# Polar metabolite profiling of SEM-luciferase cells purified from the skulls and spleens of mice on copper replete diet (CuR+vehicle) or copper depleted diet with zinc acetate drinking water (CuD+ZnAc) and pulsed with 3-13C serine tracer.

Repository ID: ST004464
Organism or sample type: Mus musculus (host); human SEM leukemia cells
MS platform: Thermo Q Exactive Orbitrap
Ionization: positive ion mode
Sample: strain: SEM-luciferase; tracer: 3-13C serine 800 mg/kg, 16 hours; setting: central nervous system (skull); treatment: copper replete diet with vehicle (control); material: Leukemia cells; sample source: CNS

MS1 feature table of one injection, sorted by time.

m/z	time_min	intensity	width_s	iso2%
442.012	3.01	9.5e5	11	-
347.085	3.01	3.4e5	21	-
203.061	3.01	2.7e5	7	-
743.507	3.01	2.7e5	10	-
780.557	3.01	2.1e5	17	-
139.050	3.03	4.3e5	25	-
750.375	3.03	4.3e5	21	-
558.165	3.03	3.2e5	14	-
394.267	3.03	3.1e5	15	-
424.340	3.03	2.7e5	19	-
359.188	3.03	2.5e5	22	-
790.528	3.03	2.3e5	11	-
396.177	3.03	2.2e5	16	-
775.606	3.03	1.6e5	17	-
419.942	3.05	1.6e6	53	-
97.076	3.05	1.4e6	7	-
98.071	3.05	1.3e6	9	-
122.071	3.05	1.0e6	8	-
225.066	3.05	8.9e5	7	-
445.977	3.05	7.1e5	25	-
242.095	3.05	6.4e5	29	-
139.086	3.05	3.5e5	7	-
159.112	3.05	3.3e5	54	-
145.096	3.05	3.0e5	9	-
276.171	3.05	2.7e5	11	-
111.493	3.05	2.3e5	33	-
811.634	3.05	1.6e5	8	-
313.131	3.07	3.1e5	57	-
428.926	3.07	2.7e5	31	-
87.623	3.07	2.6e5	14	-
752.374	3.07	2.2e5	25	-
380.318	3.07	2.2e5	11	-
117.102	3.07	2.0e5	16	-
101.070	3.09	1.3e6	9	-
137.082	3.09	1.2e6	7	-
140.081	3.09	1.1e6	6	-
445.919	3.09	1.0e6	38	-
817.901	3.09	9.8e5	50	-
154.097	3.09	8.3e5	9	-
420.933	3.09	7.9e5	34	-
